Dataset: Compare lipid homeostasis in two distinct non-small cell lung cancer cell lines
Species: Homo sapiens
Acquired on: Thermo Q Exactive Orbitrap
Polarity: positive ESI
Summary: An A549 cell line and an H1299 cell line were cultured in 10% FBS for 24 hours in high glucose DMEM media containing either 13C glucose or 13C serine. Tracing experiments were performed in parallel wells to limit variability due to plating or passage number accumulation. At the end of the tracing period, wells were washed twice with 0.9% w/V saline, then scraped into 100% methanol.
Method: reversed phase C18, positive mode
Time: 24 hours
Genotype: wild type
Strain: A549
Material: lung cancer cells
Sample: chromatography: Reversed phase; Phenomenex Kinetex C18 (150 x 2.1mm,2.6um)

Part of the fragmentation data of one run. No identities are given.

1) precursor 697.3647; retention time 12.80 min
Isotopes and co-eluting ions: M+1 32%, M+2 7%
• 57.0700 → 95
• 71.0856 → 58
• 81.0697 → 84
• 83.0852 → 60
• 85.1008 → 60
• 95.0853 → 92
• 97.1011 → 93
• 109.1008 → 60
• 123.1168 → 73
• 340.0027 → 100

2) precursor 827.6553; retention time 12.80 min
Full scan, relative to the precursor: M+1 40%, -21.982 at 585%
• 71.0730 → 3
• 86.0963 → 34
• 95.0856 → 3
• 146.9816 → 77
• 162.9554 → 4
• 184.0731 → 100
• 185.0762 → 5
• 622.6088 → 15
• 644.5892 → 23
• 768.5837 → 6

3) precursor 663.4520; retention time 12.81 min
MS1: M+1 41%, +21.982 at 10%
• 57.0700 → 8
• 327.0772 → 3
• 383.1398 → 24
• 439.1429 → 3
• 439.2020 → 50
• 495.2646 → 100
• 551.3264 → 35
• 607.3906 → 9

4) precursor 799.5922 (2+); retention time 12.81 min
• 86.0962 → 8
• 124.9996 → 4
• 184.0731 → 100
• 185.0765 → 4

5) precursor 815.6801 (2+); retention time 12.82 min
• 81.0697 → 2
• 86.0963 → 19
• 95.0854 → 2
• 124.9996 → 4
• 146.9815 → 36
• 184.0731 → 100
• 185.0764 → 4
• 610.5645 → 7
• 632.5470 → 12
• 756.5416 → 2

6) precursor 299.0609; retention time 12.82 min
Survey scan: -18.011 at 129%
• 51.0589 → 5
• 53.0809 → 5
• 73.0467 → 9
• 91.0570 → 18
• 199.2039 → 6
• 227.0402 → 14
• 268.9977 → 11
• 283.0485 → 52
• 285.0272 → 100
• 299.0620 → 28

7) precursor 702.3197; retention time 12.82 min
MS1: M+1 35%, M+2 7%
• 88.8911 → 18
• 91.9913 → 41
• 100.8580 → 17
• 323.0068 → 21
• 339.2870 → 28
• 384.3270 → 100
• 385.3284 → 29
• 402.3566 → 24
• 516.7320 → 21
• 702.3163 → 29

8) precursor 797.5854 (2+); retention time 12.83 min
• 86.0963 → 9
• 124.9993 → 3
• 184.0730 → 100
• 185.0768 → 6
• 656.5623 → 3

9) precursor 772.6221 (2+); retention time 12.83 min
• 69.0698 → 6
• 81.0697 → 9
• 83.0853 → 7
• 86.0962 → 7
• 95.0853 → 10
• 97.1010 → 6
• 120.9659 → 9
• 164.0080 → 8
• 184.0732 → 100
• 631.5625 → 33

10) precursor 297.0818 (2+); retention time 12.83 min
• 73.0466 → 2
• 91.0571 → 3
• 225.0427 → 3
• 266.9985 → 3
• 281.0502 → 10
• 283.0297 → 18
• 299.0609 → 100

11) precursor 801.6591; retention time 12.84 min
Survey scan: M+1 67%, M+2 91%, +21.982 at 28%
• 86.0963 → 7
• 124.9996 → 3
• 184.0731 → 100
• 185.0768 → 4

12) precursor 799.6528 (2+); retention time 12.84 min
• 86.0963 → 8
• 124.9998 → 4
• 184.0731 → 100
• 185.0764 → 4

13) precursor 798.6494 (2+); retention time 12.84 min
• 86.0962 → 9
• 124.9996 → 3
• 184.0730 → 100
• 185.0766 → 6
• 657.5635 → 2

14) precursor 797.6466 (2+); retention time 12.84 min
• 86.0961 → 8
• 124.9995 → 3
• 184.0731 → 100
• 185.0764 → 5
• 656.5676 → 4

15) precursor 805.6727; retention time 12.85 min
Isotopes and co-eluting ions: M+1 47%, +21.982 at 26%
• 86.0963 → 9
• 124.9997 → 3
• 184.0731 → 100
• 185.0770 → 4

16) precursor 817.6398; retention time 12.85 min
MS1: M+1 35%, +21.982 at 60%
• 86.0963 → 8
• 124.9995 → 3
• 146.9814 → 6
• 184.0730 → 100
• 185.0764 → 3

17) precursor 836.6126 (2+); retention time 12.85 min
• 69.0697 → 7
• 83.0851 → 7
• 86.0963 → 37
• 95.0853 → 9
• 97.1010 → 7
• 146.9814 → 100
• 184.0727 → 27
• 631.5649 → 13
• 653.5396 → 38
• 777.5472 → 10

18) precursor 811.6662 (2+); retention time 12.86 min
• 60.0808 → 2
• 86.0963 → 13
• 124.9997 → 3
• 146.9815 → 14
• 184.0730 → 100
• 606.5508 → 2
• 628.5331 → 6
• 752.5241 → 2

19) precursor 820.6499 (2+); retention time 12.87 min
• 60.0808 → 2
• 86.0963 → 12
• 124.9999 → 3
• 146.9814 → 12
• 184.0730 → 100
• 185.0766 → 12
• 615.5804 → 2
• 637.5652 → 4

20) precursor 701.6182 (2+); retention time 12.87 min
• 60.0558 → 4
• 105.0699 → 22
• 117.0695 → 16
• 131.0852 → 17
• 145.1009 → 9
• 157.1002 → 4
• 355.2992 → 15
• 384.3253 → 100
• 401.3513 → 53
• 665.5952 → 9

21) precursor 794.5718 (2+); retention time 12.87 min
• 86.0962 → 9
• 120.9657 → 5
• 124.9996 → 3
• 164.0079 → 6
• 184.0730 → 100
• 185.0767 → 11
• 186.0767 → 2
• 653.5444 → 3

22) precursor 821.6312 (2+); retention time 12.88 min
• 60.0807 → 2
• 86.0962 → 15
• 124.9995 → 4
• 146.9815 → 18
• 184.0731 → 100
• 185.0766 → 8
• 186.0778 → 3
• 616.5837 → 3
• 638.5659 → 7
• 762.5559 → 2

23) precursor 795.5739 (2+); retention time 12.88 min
• 86.0962 → 9
• 120.9657 → 5
• 124.9996 → 3
• 146.9816 → 2
• 164.0080 → 5
• 184.0730 → 100
• 185.0768 → 7
• 186.0776 → 3
• 654.5454 → 2

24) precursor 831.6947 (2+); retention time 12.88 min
• 86.0964 → 11
• 124.9995 → 3
• 146.9815 → 3
• 184.0731 → 100
• 185.0767 → 3

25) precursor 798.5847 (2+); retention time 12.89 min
• 86.0963 → 8
• 120.9658 → 3
• 124.9996 → 3
• 164.0083 → 2
• 184.0730 → 100
• 185.0766 → 5

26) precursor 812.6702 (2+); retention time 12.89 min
• 60.0807 → 2
• 86.0962 → 13
• 124.9994 → 3
• 146.9816 → 12
• 184.0731 → 100
• 185.0767 → 10
• 207.9976 → 3
• 607.5532 → 3
• 629.5394 → 6

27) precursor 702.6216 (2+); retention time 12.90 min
• 105.0696 → 35
• 117.0697 → 27
• 131.0856 → 25
• 339.2885 → 38
• 355.2963 → 12
• 356.3014 → 14
• 384.3253 → 72
• 385.3285 → 100
• 401.3525 → 20
• 402.3543 → 53

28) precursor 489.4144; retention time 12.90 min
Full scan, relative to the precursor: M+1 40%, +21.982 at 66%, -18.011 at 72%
• 62.1786 → 77
• 65.6216 → 76
• 80.6515 → 75
• 113.7447 → 76
• 126.4107 → 84
• 215.6702 → 100
• 483.4653 → 92

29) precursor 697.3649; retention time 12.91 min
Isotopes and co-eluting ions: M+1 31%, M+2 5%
• 57.0699 → 59
• 71.0854 → 76
• 81.0698 → 74
• 83.0853 → 58
• 85.1011 → 73
• 95.0854 → 100
• 97.1012 → 66
• 109.1013 → 74
• 209.0488 → 50
• 681.4058 → 43

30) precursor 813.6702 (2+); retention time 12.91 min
• 81.0697 → 3
• 86.0962 → 19
• 95.0853 → 3
• 124.9995 → 4
• 146.9815 → 39
• 184.0730 → 100
• 185.0768 → 7
• 608.5590 → 7
• 630.5389 → 17
• 754.5284 → 3

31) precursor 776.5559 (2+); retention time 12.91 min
• 67.0542 → 8
• 69.0699 → 11
• 81.0699 → 14
• 83.0857 → 8
• 95.0852 → 14
• 97.1011 → 8
• 120.9658 → 22
• 164.0079 → 17
• 184.0730 → 100
• 635.5790 → 38

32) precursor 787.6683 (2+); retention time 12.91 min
• 86.0962 → 8
• 124.9997 → 3
• 184.0730 → 100
• 185.0765 → 2
• 646.5801 → 2

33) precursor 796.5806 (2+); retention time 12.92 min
• 60.0807 → 2
• 86.0962 → 10
• 95.0852 → 2
• 120.9659 → 3
• 124.9994 → 3
• 146.9815 → 2
• 164.0075 → 4
• 184.0730 → 100
• 185.0773 → 4
• 655.5618 → 6

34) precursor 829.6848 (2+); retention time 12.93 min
• 86.0961 → 10
• 124.9994 → 4
• 146.9814 → 4
• 184.0730 → 100
• 185.0770 → 4
• 646.5871 → 2

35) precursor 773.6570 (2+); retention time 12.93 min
• 67.0542 → 4
• 69.0699 → 5
• 81.0697 → 4
• 83.0853 → 5
• 86.0962 → 10
• 95.0852 → 4
• 97.1008 → 4
• 124.9998 → 3
• 184.0730 → 100
• 632.5669 → 21

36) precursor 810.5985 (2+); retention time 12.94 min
• 71.0854 → 6
• 81.0697 → 7
• 83.0851 → 7
• 86.0963 → 35
• 95.0853 → 7
• 146.9815 → 100
• 184.0731 → 58
• 605.5440 → 18
• 627.5262 → 43
• 751.5181 → 12

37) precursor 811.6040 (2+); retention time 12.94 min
• 86.0962 → 10
• 124.9997 → 4
• 146.9814 → 9
• 184.0731 → 100
• 628.5251 → 2

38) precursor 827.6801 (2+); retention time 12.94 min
• 60.0808 → 2
• 86.0963 → 11
• 124.9997 → 3
• 146.9817 → 6
• 184.0732 → 100
• 185.0765 → 6
• 644.5912 → 6

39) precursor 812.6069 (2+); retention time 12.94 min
• 86.0963 → 11
• 124.9993 → 4
• 146.9814 → 9
• 184.0731 → 100
• 185.0765 → 9
• 207.9971 → 4
• 629.5333 → 3

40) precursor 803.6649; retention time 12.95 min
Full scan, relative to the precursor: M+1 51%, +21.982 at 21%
• 86.0963 → 8
• 124.9998 → 4
• 184.0731 → 100
• 185.0767 → 3

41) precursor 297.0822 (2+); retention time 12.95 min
• 73.0467 → 2
• 91.0571 → 3
• 225.0422 → 2
• 266.9987 → 4
• 281.0503 → 10
• 283.0298 → 19
• 299.0609 → 100

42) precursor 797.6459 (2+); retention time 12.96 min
• 86.0962 → 9
• 95.0854 → 4
• 120.9662 → 5
• 124.9997 → 4
• 164.0079 → 6
• 184.0732 → 100
• 185.0763 → 5
• 369.3348 → 3
• 370.3395 → 4
• 656.5609 → 10

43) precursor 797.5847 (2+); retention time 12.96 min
• 67.0541 → 4
• 71.0853 → 3
• 81.0697 → 4
• 86.0962 → 9
• 120.9658 → 5
• 164.0080 → 5
• 184.0730 → 100
• 185.0765 → 7
• 370.3383 → 3
• 656.5602 → 8

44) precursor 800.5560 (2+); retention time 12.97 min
• 86.0963 → 8
• 120.9657 → 4
• 124.9996 → 4
• 164.0084 → 3
• 184.0731 → 100
• 185.0767 → 9
• 264.2679 → 3
• 659.5314 → 2

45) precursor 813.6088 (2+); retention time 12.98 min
• 81.0698 → 3
• 86.0962 → 16
• 120.9659 → 3
• 124.9998 → 4
• 146.9817 → 21
• 184.0732 → 100
• 185.0771 → 7
• 207.9978 → 5
• 608.5575 → 5
• 630.5379 → 9

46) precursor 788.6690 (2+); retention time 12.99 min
• 86.0962 → 7
• 124.9997 → 3
• 184.0731 → 100
• 264.2679 → 5

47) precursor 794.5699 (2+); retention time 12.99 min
• 69.0698 → 5
• 71.0854 → 5
• 86.0963 → 10
• 95.0855 → 7
• 120.9658 → 13
• 164.0081 → 13
• 184.0730 → 100
• 185.0767 → 10
• 523.4705 → 4
• 653.5407 → 11

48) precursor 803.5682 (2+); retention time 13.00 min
• 60.0807 → 2
• 86.0962 → 9
• 120.9658 → 3
• 124.9994 → 4
• 184.0730 → 100
• 185.0768 → 4
• 662.5485 → 2

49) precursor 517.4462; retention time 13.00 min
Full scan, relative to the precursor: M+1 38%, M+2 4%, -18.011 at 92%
• 77.0132 → 85
• 88.0920 → 78
• 91.9976 → 100
• 171.0134 → 90
• 244.9234 → 92
• 373.6765 → 96

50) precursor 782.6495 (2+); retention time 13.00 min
• 57.0699 → 9
• 67.0542 → 10
• 81.0700 → 12
• 95.0855 → 12
• 146.9815 → 11
• 184.0731 → 27
• 252.2673 → 20
• 264.2678 → 100
• 390.2957 → 13
• 391.3022 → 12

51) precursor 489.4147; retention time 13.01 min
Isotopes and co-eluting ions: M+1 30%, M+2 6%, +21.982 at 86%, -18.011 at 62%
• 73.0048 → 84
• 194.0096 → 85
• 235.1533 → 96
• 237.1344 → 100
• 423.8014 → 92

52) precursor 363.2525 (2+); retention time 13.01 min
• 57.0700 → 93
• 91.9980 → 3
• 99.1166 → 3
• 149.0230 → 100

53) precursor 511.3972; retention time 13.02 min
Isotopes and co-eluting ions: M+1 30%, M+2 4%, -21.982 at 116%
• 51.4933 → 44
• 69.6036 → 52
• 73.5280 → 46
• 115.9056 → 47
• 129.5705 → 46
• 140.3072 → 46
• 199.6846 → 53
• 202.3530 → 61
• 245.6631 → 51
• 511.3967 → 100

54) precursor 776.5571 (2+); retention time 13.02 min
• 69.0698 → 7
• 81.0697 → 10
• 95.0852 → 8
• 109.1008 → 8
• 120.9660 → 25
• 121.1007 → 9
• 164.0080 → 26
• 184.0730 → 100
• 635.5820 → 23
• 733.5105 → 8

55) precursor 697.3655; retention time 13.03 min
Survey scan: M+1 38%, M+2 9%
• 57.0699 → 46
• 67.8912 → 38
• 120.8757 → 46
• 126.9759 → 39
• 209.0479 → 100
• 214.8099 → 40
• 243.0842 → 38
• 354.1657 → 44
• 442.9005 → 43

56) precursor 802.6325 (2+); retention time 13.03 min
• 86.0962 → 7
• 124.9995 → 3
• 184.0730 → 100
• 185.0777 → 7
• 186.0773 → 2
• 264.2684 → 3

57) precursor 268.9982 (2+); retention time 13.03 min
• 62.9817 → 3
• 104.9921 → 100
• 186.9948 → 8

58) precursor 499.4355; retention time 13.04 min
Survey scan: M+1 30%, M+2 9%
• 137.0083 → 3
• 153.0031 → 18
• 155.0187 → 19
• 171.0137 → 100
• 221.1017 → 3
• 223.1172 → 5
• 239.1124 → 15
• 391.3049 → 9
• 475.3984 → 9

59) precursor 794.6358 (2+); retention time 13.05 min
• 71.0854 → 8
• 81.0697 → 8
• 83.0853 → 6
• 86.0962 → 11
• 95.0852 → 9
• 120.9658 → 16
• 164.0082 → 17
• 184.0732 → 100
• 185.0765 → 12
• 653.5452 → 13

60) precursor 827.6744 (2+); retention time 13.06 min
• 69.0696 → 3
• 86.0963 → 9
• 120.9659 → 3
• 124.9999 → 3
• 146.9814 → 6
• 184.0731 → 100
• 185.0763 → 6
• 356.7142 → 2
• 595.0052 → 3
• 827.6771 → 4

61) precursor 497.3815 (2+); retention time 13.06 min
• 50.1401 → 29
• 54.3541 → 32
• 60.4125 → 42
• 81.8441 → 36
• 87.9456 → 34
• 96.7335 → 36
• 103.1858 → 41
• 331.1564 → 42
• 497.3767 → 100
• 501.2733 → 42

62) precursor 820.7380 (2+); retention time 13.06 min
• 81.0697 → 3
• 83.0853 → 3
• 85.1011 → 3
• 86.0963 → 12
• 124.9997 → 3
• 146.9814 → 4
• 184.0731 → 100
• 185.0769 → 11
• 521.4563 → 3
• 549.4849 → 5

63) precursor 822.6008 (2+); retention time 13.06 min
• 69.0696 → 6
• 81.0697 → 5
• 83.0855 → 6
• 86.0962 → 12
• 146.9814 → 10
• 184.0730 → 100
• 185.0768 → 6
• 395.3508 → 9
• 639.5837 → 17
• 681.5744 → 11

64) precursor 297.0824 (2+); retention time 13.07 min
• 73.0466 → 2
• 91.0572 → 3
• 225.0422 → 2
• 266.9982 → 4
• 281.0500 → 11
• 283.0298 → 20
• 299.0609 → 100

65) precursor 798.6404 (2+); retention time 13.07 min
• 86.0964 → 7
• 124.9998 → 3
• 146.9815 → 3
• 167.9793 → 3
• 184.0730 → 100
• 185.0765 → 3
• 657.5781 → 8

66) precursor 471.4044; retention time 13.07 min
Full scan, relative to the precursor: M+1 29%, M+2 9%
• 151.0237 → 20
• 153.0394 → 39
• 167.0188 → 37
• 169.0344 → 67
• 171.0135 → 9
• 185.0294 → 100
• 219.1229 → 4
• 237.1333 → 42
• 253.1279 → 8
• 405.3209 → 24

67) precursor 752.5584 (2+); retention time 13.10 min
• 67.0541 → 14
• 81.0697 → 28
• 95.0854 → 24
• 97.0643 → 14
• 97.1012 → 17
• 109.1008 → 16
• 120.9659 → 35
• 164.0083 → 44
• 184.0730 → 100
• 361.2744 → 22

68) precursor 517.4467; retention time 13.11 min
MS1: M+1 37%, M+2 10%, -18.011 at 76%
• 80.6166 → 50
• 88.8092 → 48
• 91.9919 → 88
• 130.0120 → 52
• 145.6967 → 56
• 171.0136 → 100
• 253.4813 → 58
• 363.5669 → 58
• 382.6185 → 72

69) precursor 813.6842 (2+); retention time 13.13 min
• 86.0962 → 11
• 124.9998 → 3
• 146.9816 → 5
• 184.0731 → 100
• 185.0771 → 2
• 207.9976 → 4
• 630.5357 → 3

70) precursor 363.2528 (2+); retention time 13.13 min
• 57.0700 → 88
• 91.9976 → 2
• 99.1167 → 3
• 149.0231 → 100
• 167.0333 → 2
• 236.3472 → 2

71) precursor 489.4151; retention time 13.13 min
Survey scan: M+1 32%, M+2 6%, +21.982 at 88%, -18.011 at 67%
• 91.9918 → 71
• 135.9845 → 48
• 169.0339 → 72
• 185.0292 → 51
• 209.7828 → 54
• 226.2046 → 52
• 272.1987 → 60
• 281.1818 → 53
• 356.1509 → 59
• 489.4131 → 100

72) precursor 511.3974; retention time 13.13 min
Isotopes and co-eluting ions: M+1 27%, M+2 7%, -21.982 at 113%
• 80.0954 → 26
• 138.1498 → 27
• 282.7255 → 28
• 511.3941 → 100

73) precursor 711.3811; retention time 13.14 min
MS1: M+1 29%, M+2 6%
• 57.0700 → 90
• 81.0698 → 100
• 85.1009 → 57
• 94.9485 → 53
• 189.9756 → 56
• 272.8580 → 59
• 483.5078 → 67

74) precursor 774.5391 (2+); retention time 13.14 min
• 74.0963 → 12
• 86.0963 → 9
• 91.9916 → 7
• 124.9373 → 16
• 167.9793 → 31
• 184.0732 → 100
• 185.0767 → 6
• 185.9899 → 10
• 226.0210 → 6
• 774.5320 → 37

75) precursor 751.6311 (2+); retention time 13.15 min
• 86.0965 → 7
• 124.9995 → 2
• 184.0731 → 100

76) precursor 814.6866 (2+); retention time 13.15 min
• 86.0962 → 7
• 124.9994 → 3
• 184.0731 → 100
• 185.0768 → 4
• 264.2675 → 4

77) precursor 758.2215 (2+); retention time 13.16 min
• 73.0467 → 27
• 91.0574 → 43
• 149.0447 → 20
• 167.0552 → 52
• 184.0731 → 88
• 225.0428 → 24
• 239.0940 → 35
• 299.0610 → 100
• 344.9748 → 20
• 359.0274 → 57

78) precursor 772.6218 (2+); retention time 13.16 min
• 86.0963 → 8
• 95.0853 → 2
• 124.9996 → 3
• 184.0731 → 100
• 631.5627 → 4

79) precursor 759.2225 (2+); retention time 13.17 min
• 73.0468 → 22
• 91.0573 → 34
• 167.0551 → 34
• 184.0730 → 100
• 225.0425 → 14
• 239.0948 → 24
• 299.0612 → 68
• 300.0616 → 40
• 359.0278 → 35
• 360.0282 → 23

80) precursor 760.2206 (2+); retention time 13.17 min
• 73.0467 → 10
• 86.0962 → 9
• 91.0572 → 17
• 167.0552 → 16
• 184.0730 → 100
• 299.0608 → 23
• 300.0612 → 12
• 301.0587 → 12
• 359.0267 → 9
• 619.5613 → 8

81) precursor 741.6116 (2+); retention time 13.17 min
• 57.0700 → 18
• 69.0697 → 22
• 81.0699 → 19
• 91.9979 → 16
• 97.1011 → 17
• 184.0730 → 26
• 302.3436 → 21
• 342.2981 → 100
• 350.3254 → 22
• 400.3185 → 22

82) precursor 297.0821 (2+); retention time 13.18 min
• 73.0467 → 3
• 91.0573 → 3
• 225.0424 → 3
• 266.9984 → 4
• 281.0503 → 11
• 283.0298 → 21
• 299.0610 → 100

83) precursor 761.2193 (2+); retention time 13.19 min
• 60.0558 → 6
• 73.0468 → 5
• 86.0960 → 8
• 91.0572 → 9
• 167.0550 → 9
• 184.0731 → 100
• 299.0604 → 12
• 300.0609 → 10
• 301.0576 → 9
• 361.0253 → 5

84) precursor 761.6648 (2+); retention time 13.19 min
• 86.0962 → 9
• 91.0572 → 11
• 167.0549 → 8
• 184.0731 → 100
• 185.0765 → 6
• 239.0943 → 6
• 299.0617 → 11
• 300.0609 → 11
• 301.0589 → 11
• 361.0237 → 8

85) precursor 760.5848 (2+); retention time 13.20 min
• 73.0466 → 13
• 91.0572 → 26
• 167.0552 → 26
• 184.0730 → 100
• 239.0938 → 12
• 299.0613 → 33
• 300.0631 → 15
• 301.0582 → 21
• 359.0273 → 14
• 361.0252 → 13

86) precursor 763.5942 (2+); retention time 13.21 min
• 81.0695 → 3
• 86.0963 → 8
• 109.1009 → 2
• 120.9657 → 3
• 124.9996 → 3
• 164.0077 → 3
• 184.0731 → 100
• 185.0765 → 3
• 360.0262 → 2
• 622.5771 → 4

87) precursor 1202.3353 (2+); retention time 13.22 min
• 91.0571 → 34
• 167.0552 → 51
• 225.0422 → 54
• 239.0943 → 79
• 285.0087 → 27
• 299.0609 → 100
• 344.9761 → 18
• 355.0683 → 61
• 359.0277 → 75
• 429.0879 → 19

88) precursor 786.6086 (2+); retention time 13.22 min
• 67.0540 → 8
• 81.0697 → 6
• 86.0963 → 6
• 95.0852 → 8
• 121.1012 → 5
• 184.0731 → 100
• 393.3173 → 8
• 394.3202 → 11
• 395.3242 → 10
• 645.5787 → 11

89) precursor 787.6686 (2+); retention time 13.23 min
• 86.0963 → 9
• 124.9996 → 3
• 184.0732 → 100
• 394.3206 → 3

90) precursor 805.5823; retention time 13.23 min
• 86.0964 → 8
• 95.0854 → 2
• 120.9659 → 8
• 124.9992 → 3
• 146.9814 → 3
• 164.0080 → 8
• 184.0731 → 100
• 494.2618 → 2
• 664.5679 → 3
• 762.5273 → 5

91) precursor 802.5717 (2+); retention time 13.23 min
• 81.0698 → 2
• 86.0963 → 9
• 120.9661 → 8
• 124.9995 → 4
• 164.0077 → 8
• 184.0731 → 100
• 185.0764 → 2
• 264.2676 → 2
• 274.3020 → 3
• 759.5229 → 4

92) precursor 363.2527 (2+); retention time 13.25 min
• 57.0700 → 95
• 99.1167 → 4
• 149.0231 → 100

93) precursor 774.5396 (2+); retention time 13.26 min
• 86.0962 → 9
• 124.9374 → 3
• 124.9998 → 3
• 167.9795 → 6
• 184.0731 → 100
• 185.0774 → 5
• 185.9899 → 3
• 186.0768 → 3
• 264.2679 → 8
• 774.5345 → 8

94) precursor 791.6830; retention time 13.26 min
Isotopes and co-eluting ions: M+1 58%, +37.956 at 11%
• 86.0963 → 8
• 124.9996 → 3
• 184.0731 → 100
• 185.0771 → 3
• 264.2689 → 3
• 606.5491 → 2

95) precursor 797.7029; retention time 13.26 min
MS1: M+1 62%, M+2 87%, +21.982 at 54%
• 60.0809 → 2
• 86.0962 → 11
• 124.9997 → 3
• 146.9817 → 4
• 184.0731 → 100
• 185.0769 → 3

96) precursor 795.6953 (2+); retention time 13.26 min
• 81.0696 → 2
• 86.0963 → 11
• 124.9996 → 3
• 146.9813 → 6
• 184.0730 → 100
• 185.0759 → 3
• 264.2677 → 3
• 736.5305 → 3

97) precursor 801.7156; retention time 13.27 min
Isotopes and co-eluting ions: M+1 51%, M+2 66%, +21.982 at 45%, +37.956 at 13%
• 86.0962 → 8
• 124.9997 → 4
• 184.0731 → 100
• 185.0771 → 3
• 660.5847 → 2

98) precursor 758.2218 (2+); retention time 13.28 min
• 73.0467 → 26
• 91.0574 → 33
• 120.9659 → 27
• 167.0551 → 47
• 184.0730 → 91
• 225.0426 → 30
• 239.0940 → 47
• 299.0608 → 100
• 344.9750 → 28
• 359.0283 → 50

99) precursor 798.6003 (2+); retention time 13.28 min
• 57.0700 → 4
• 71.0854 → 4
• 81.0698 → 4
• 86.0963 → 7
• 93.0697 → 4
• 95.0854 → 5
• 184.0731 → 100
• 185.0762 → 7
• 264.2667 → 4
• 657.5812 → 13

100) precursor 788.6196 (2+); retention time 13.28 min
• 86.0963 → 8
• 124.9996 → 4
• 184.0730 → 100
• 185.0766 → 12

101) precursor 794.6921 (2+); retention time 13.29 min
• 81.0697 → 3
• 83.0854 → 2
• 86.0964 → 12
• 104.1069 → 2
• 124.9996 → 3
• 146.9816 → 12
• 184.0732 → 100
• 185.0765 → 11
• 264.2677 → 6
• 735.5240 → 4

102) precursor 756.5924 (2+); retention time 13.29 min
• 57.0698 → 26
• 69.0699 → 31
• 81.0699 → 26
• 83.0854 → 26
• 95.0853 → 33
• 97.1011 → 28
• 184.0735 → 48
• 339.2891 → 60
• 367.3203 → 100
• 390.2764 → 26

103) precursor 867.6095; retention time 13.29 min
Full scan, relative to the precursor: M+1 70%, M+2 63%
• 86.0962 → 39
• 146.9814 → 47
• 184.0730 → 35
• 272.9656 → 8
• 521.9751 → 9
• 626.5829 → 100
• 684.5740 → 12
• 740.5765 → 9
• 750.5762 → 65
• 809.6472 → 25

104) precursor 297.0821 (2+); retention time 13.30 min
• 73.0466 → 2
• 91.0573 → 3
• 225.0428 → 3
• 266.9983 → 4
• 281.0501 → 10
• 283.0299 → 21
• 299.0610 → 100

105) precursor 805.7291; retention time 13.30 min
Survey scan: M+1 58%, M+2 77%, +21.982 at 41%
• 79.0539 → 2
• 86.0963 → 9
• 124.9997 → 3
• 184.0731 → 100
• 185.0763 → 4

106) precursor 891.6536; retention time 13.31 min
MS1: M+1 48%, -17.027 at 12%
• 86.0962 → 34
• 146.9811 → 39
• 184.0732 → 30
• 274.8911 → 11
• 492.8094 → 12
• 626.5840 → 100
• 750.5828 → 62
• 809.6348 → 20

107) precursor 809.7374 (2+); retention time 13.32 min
• 71.0728 → 3
• 86.0962 → 37
• 146.9814 → 35
• 184.0732 → 30
• 586.5870 → 3
• 626.5833 → 100
• 750.5752 → 37

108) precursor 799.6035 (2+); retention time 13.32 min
• 86.0962 → 9
• 124.9996 → 3
• 184.0731 → 100
• 185.0771 → 3
• 264.2682 → 2
• 658.5837 → 4

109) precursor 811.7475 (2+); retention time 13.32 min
• 86.0963 → 46
• 87.0993 → 4
• 146.9816 → 39
• 184.0732 → 89
• 264.2679 → 7
• 588.5945 → 5
• 627.5830 → 8
• 628.5908 → 100
• 751.5770 → 4
• 752.5823 → 39

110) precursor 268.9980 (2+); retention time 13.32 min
• 62.9817 → 2
• 104.9921 → 100
• 186.9949 → 9

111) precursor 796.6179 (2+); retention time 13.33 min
• 57.0700 → 5
• 71.0854 → 5
• 85.1011 → 4
• 86.0963 → 15
• 124.9998 → 4
• 146.9815 → 10
• 184.0730 → 100
• 185.0763 → 9
• 591.5661 → 3
• 737.5441 → 6

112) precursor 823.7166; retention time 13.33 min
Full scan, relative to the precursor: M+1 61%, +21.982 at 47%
• 86.0963 → 11
• 124.9997 → 4
• 146.9814 → 5
• 184.0731 → 100
• 185.0765 → 2
• 640.6279 → 6
• 764.6183 → 3

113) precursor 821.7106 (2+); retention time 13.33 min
• 86.0963 → 12
• 124.9995 → 4
• 146.9816 → 4
• 184.0731 → 100
• 185.0768 → 4
• 264.2670 → 3
• 265.2714 → 3
• 638.6237 → 9
• 762.6176 → 3

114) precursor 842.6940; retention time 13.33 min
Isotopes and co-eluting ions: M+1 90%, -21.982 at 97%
• 86.0962 → 17
• 146.9813 → 12
• 184.0730 → 100
• 185.0755 → 5
• 272.1640 → 4
• 659.6183 → 27
• 681.4546 → 4
• 682.3301 → 4
• 783.6053 → 10
• 842.6962 → 32

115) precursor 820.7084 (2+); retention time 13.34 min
• 86.0962 → 10
• 120.9658 → 2
• 124.9996 → 4
• 146.9815 → 3
• 164.0078 → 3
• 184.0730 → 100
• 185.0767 → 12
• 264.2677 → 11
• 521.4553 → 2
• 637.6201 → 6

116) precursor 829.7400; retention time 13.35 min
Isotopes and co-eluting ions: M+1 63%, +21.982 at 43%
• 86.0963 → 10
• 124.9993 → 4
• 184.0731 → 100
• 185.0775 → 4

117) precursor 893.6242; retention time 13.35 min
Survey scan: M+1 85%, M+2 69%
• 86.0962 → 47
• 91.9978 → 9
• 146.9816 → 50
• 184.0728 → 39
• 628.5896 → 8
• 639.9832 → 7
• 652.5989 → 100
• 776.5930 → 69
• 835.6564 → 23
• 879.5468 → 10

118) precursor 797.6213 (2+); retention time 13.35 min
• 86.0963 → 9
• 124.9998 → 3
• 146.9816 → 4
• 184.0731 → 100
• 185.0765 → 3
• 738.5438 → 2
